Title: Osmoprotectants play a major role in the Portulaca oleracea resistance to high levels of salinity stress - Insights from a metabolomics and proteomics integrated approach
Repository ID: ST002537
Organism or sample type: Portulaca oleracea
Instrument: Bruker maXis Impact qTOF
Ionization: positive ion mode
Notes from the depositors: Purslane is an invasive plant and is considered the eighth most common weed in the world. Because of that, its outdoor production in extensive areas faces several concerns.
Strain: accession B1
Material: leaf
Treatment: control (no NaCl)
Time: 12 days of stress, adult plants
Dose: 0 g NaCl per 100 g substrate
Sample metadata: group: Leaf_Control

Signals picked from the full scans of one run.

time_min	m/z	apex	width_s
16.25	697.0	1.4e3	2
16.25	523.6	1.6e3	12
16.25	245.1	1.5e3	10
16.26	494.6	1.3e3	3
16.27	684.6	1.3e3	2
16.27	441.3	1.3e3	4
16.28	725.5	2.2e3	42
16.28	723.0	2.1e3	36
16.28	547.4	1.5e3	3
16.28	81.0	1.5e3	6
16.28	694.5	1.4e3	5
16.29	147.0	1.6e3	17
16.29	283.3	2.7e3	2
16.29	459.3	1.4e3	4
16.30	98.5	1.0e3	2
16.30	385.3	1.9e3	4
16.30	728.6	1.5e3	8
16.30	319.3	1.4e3	9
16.30	347.3	1.4e3	4
16.30	697.0	1.3e3	3
16.31	334.3	1.3e3	2
16.31	429.3	1.3e3	4
16.31	393.3	2.3e3	12
16.31	289.1	1.3e3	4
16.32	371.3	1.9e3	8
16.32	109.5	1.2e3	5
16.33	421.4	2.4e3	9
16.33	725.0	2.4e3	62
16.33	339.3	1.8e3	6
16.35	247.2	2.4e3	6
16.35	353.3	2.0e3	12
16.35	304.3	1.7e3	4
16.35	100.1	1.3e3	5
16.35	694.5	1.9e3	2
16.35	150.1	1.6e3	10
16.36	256.3	2.5e3	3
16.36	414.3	1.8e3	8
16.36	754.5	1.8e3	16
16.36	113.1	1.2e3	2
16.37	194.1	2.8e3	6
16.37	279.2	1.5e3	3
16.37	684.6	2.1e3	9
16.37	752.0	2.0e3	31
16.38	429.2	2.2e3	11
16.38	167.0	1.8e3	6
16.38	391.3	1.6e3	5
16.38	113.1	1.2e3	2
16.40	256.3	2.3e3	3
16.40	385.3	1.4e3	4
16.42	301.1	1.6e3	6
16.43	429.3	1.2e3	3
16.44	283.3	2.3e3	4
16.44	751.5	2.1e3	78
16.44	333.3	1.5e3	5
16.44	147.0	1.6e3	5
16.44	523.6	1.3e3	3
16.45	403.1	1.5e3	3
16.46	640.5	1.9e3	16
16.46	494.6	1.6e3	15
16.46	369.3	1.1e3	5
16.47	551.6	1.7e3	4
16.47	224.1	1.3e3	3
16.48	385.2	1.3e3	4
16.49	160.0	1.8e3	9
16.49	241.2	2.0e3	6
16.50	91.0	1.5e3	11
16.50	812.1	1.3e3	3
16.51	194.1	1.6e3	2
16.51	81.0	1.7e3	6
16.52	383.3	2.1e3	10
16.52	609.4	1.4e3	2
16.53	383.3	1.2e3	6
16.54	413.3	1.8e3	7
16.54	385.3	1.3e3	4
16.54	339.3	1.5e3	10
16.54	106.0	1.5e3	1
16.55	596.5	2.6e3	9
16.55	557.4	1.5e3	7
16.56	301.1	1.5e3	3
16.56	601.5	1.5e3	4
16.56	224.1	1.4e3	6
16.56	429.3	1.3e3	3
16.57	469.4	1.5e3	3
16.57	501.4	1.5e3	6
16.57	551.6	1.2e3	2
16.59	496.4	1.6e3	3
16.59	283.2	1.7e3	3
16.60	195.1	2.2e3	31
16.60	665.5	1.3e3	2
16.60	391.3	1.5e3	7
16.60	523.6	1.4e3	6
16.61	194.1	2.2e3	4
16.61	540.4	1.6e3	5
16.61	106.0	1.4e3	3
16.62	270.3	1.7e3	4
16.62	531.4	1.2e3	3
16.62	547.2	1.1e3	3
16.64	452.4	1.9e3	7
16.64	552.5	1.9e3	7
16.64	160.0	1.6e3	5
16.64	513.4	2.1e3	18
16.65	239.1	1.7e3	9
16.66	511.2	1.1e3	3
16.66	469.4	2.1e3	8
16.67	473.2	2.2e3	8
16.67	301.1	1.2e3	2
16.67	722.5	1.5e3	6
16.68	211.0	1.5e3	4
16.69	752.0	1.6e3	6
16.69	616.9	1.5e3	7
16.69	563.2	1.3e3	4
16.70	193.0	1.9e3	4
16.70	547.2	1.6e3	5
16.71	457.3	2.7e3	11
16.71	425.4	1.5e3	7
16.71	496.3	2.0e3	8
16.72	150.1	1.7e3	6
16.72	391.3	1.6e3	7
16.72	106.0	1.6e3	6
16.72	98.0	1.3e3	5
16.72	306.1	2.1e3	10
16.73	144.0	1.7e3	16
16.73	501.4	1.5e3	3
16.73	696.5	1.4e3	5
16.75	609.4	2.8e3	29
16.76	665.0	2.6e3	29
16.76	194.1	1.7e3	10
16.77	606.9	2.8e3	22
16.77	452.4	1.5e3	6
16.78	607.4	1.2e3	2
16.79	611.4	2.1e3	16
16.79	458.4	1.5e3	5
16.80	106.0	2.0e3	2
16.80	457.3	2.5e3	5
16.81	551.6	1.4e3	2
16.81	349.2	2.0e3	56
16.81	88.0	1.5e3	3
16.82	162.0	1.6e3	8
16.82	783.0	1.5e3	4
16.83	570.5	1.5e3	7
16.83	722.5	1.2e3	2
16.85	377.3	1.4e3	2
16.85	160.0	1.7e3	4
16.85	693.5	1.2e3	3
16.85	616.9	1.1e3	2
16.86	150.1	1.7e3	10
16.87	667.5	2.7e3	42
16.87	570.5	1.7e3	7
16.87	149.0	1.7e3	10
16.87	158.2	1.3e3	3
16.88	539.3	1.6e3	3
16.88	301.1	1.7e3	19
16.88	494.6	1.7e3	12
16.88	357.1	1.5e3	6
16.88	754.5	1.3e3	4
16.89	668.0	1.6e3	4
16.90	584.5	1.8e3	5
16.90	665.5	1.2e3	5
16.91	469.3	1.8e3	22
16.91	394.3	1.7e3	5
16.92	540.4	2.0e3	8
16.92	485.3	1.2e3	5
16.92	447.3	1.3e3	3
16.93	250.2	2.4e3	20
16.93	496.4	2.3e3	8
16.93	783.5	1.3e3	4
16.94	347.3	2.8e3	8
16.94	501.4	2.5e3	8
16.94	452.4	1.9e3	5
16.95	522.6	2.8e3	6
16.95	391.3	2.2e3	7
16.95	812.1	1.2e3	3
16.96	385.3	1.9e3	11
16.97	160.0	1.7e3	5
16.97	783.0	1.5e3	2
16.97	414.3	1.5e3	3
16.97	696.0	1.2e3	6
16.98	623.9	1.5e3	9
17.00	393.3	3.1e3	6
17.00	523.6	1.4e3	2
17.00	754.5	1.6e3	2
17.01	372.2	1.7e3	6
17.02	611.9	2.1e3	4
17.02	81.0	1.8e3	5
17.02	357.1	1.5e3	6
17.02	783.5	1.4e3	3
17.03	439.1	2.7e3	6
17.03	385.3	1.9e3	2
17.03	339.3	1.7e3	26
17.03	135.0	1.5e3	3
17.03	669.4	2.6e3	9
17.03	367.1	1.9e3	12
17.03	786.0	1.7e3	4
17.03	271.0	1.6e3	2
17.04	108.0	1.4e3	3
17.05	147.0	2.9e3	17
17.05	311.1	2.6e3	6
17.05	383.3	1.3e3	2
17.05	294.9	2.1e3	5
17.05	783.0	1.5e3	10
